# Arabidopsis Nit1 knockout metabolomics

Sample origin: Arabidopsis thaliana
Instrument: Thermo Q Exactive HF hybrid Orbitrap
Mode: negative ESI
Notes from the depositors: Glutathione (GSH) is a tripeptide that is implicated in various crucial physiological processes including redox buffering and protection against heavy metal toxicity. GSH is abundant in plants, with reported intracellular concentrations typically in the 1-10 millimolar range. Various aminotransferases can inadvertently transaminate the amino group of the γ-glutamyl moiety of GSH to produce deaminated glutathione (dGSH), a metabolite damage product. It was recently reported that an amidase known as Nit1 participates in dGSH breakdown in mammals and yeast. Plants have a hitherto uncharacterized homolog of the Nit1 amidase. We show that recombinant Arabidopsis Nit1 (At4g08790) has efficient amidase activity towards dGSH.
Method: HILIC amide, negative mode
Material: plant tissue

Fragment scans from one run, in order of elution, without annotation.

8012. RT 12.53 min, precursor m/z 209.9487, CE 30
61.9870 100
209.9488 75

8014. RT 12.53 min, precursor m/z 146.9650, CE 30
61.9871 100

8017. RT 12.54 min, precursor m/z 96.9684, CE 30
78.9578 100
96.9685 19

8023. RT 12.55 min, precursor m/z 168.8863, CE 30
61.9870 9
122.8931 100

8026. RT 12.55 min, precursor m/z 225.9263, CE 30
61.9870 100
225.9265 64

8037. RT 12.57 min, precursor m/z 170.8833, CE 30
61.9870 11
124.8901 100

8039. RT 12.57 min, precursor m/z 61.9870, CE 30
61.9870 100

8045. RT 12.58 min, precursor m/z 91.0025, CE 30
59.5053 86
71.0775 100
75.9467 89

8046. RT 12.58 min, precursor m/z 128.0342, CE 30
50.2207 3
74.0994 2
92.3274 2
105.1886 3
107.7281 3
128.0343 100

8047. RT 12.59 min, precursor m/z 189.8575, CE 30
61.9870 16
143.8643 100
161.8750 49
189.8577 16

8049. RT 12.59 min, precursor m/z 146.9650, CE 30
61.9870 100

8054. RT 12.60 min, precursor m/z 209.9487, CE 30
61.9870 100
209.9489 70

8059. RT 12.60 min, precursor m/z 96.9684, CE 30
78.9578 100
79.9560 3
96.9680 14

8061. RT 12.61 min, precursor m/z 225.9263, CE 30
61.9871 100
225.9265 58

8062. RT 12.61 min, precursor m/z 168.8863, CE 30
61.9871 10
122.8931 100

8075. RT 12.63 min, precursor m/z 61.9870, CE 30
61.9870 100

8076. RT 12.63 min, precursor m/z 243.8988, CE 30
61.9871 100
103.9191 7
105.9232 3
149.9121 2
151.9151 4
197.9062 46
214.9001 3
215.9204 9
243.8995 39

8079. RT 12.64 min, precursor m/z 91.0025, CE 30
61.9472 99
77.6632 96
78.5116 100

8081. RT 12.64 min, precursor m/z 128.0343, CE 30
55.6469 2
58.5311 2
59.4236 2
75.3029 2
82.0358 2
88.6730 2
97.1750 2
128.0343 100

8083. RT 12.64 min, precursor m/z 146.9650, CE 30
61.9870 100

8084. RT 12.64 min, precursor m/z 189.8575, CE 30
61.9871 15
143.8642 100
161.8749 46
189.8576 14

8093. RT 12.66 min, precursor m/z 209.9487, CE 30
61.9870 100
209.9487 76

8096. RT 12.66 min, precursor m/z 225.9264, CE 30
61.9870 100
225.9265 65

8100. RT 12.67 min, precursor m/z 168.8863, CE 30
61.9870 10
122.8931 100

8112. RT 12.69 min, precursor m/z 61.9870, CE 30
61.9870 100

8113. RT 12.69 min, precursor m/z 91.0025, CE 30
59.2695 98
62.6052 100
73.7846 88

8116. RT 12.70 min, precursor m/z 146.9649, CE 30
61.9871 100

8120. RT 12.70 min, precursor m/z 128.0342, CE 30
82.0286 2
97.5054 2
124.3414 2
128.0343 100

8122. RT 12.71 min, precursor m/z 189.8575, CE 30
61.9871 17
143.8642 100
161.8749 48
189.8577 15

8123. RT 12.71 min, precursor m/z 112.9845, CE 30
51.4244 81
58.2834 84
61.5599 100
91.1682 87

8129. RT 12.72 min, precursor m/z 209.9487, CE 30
61.9870 100
209.9488 68

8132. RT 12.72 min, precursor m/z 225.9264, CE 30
61.9870 100
225.9264 65

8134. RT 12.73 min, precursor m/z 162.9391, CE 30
61.9870 100

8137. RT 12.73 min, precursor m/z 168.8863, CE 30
61.9870 9
122.8931 100

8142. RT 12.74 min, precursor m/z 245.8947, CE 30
61.9870 100
199.9011 38
245.8949 41

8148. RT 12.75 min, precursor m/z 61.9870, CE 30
61.9870 100

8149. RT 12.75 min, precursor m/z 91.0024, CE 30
55.1377 100
58.8095 83
77.9123 81

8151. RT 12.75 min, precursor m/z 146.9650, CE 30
61.9870 100

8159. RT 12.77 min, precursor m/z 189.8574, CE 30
61.9871 16
143.8642 100
161.8749 48
189.8575 14

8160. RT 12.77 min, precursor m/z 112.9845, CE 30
50.8726 73
55.5347 81
68.9948 100
69.1646 69
81.3051 66
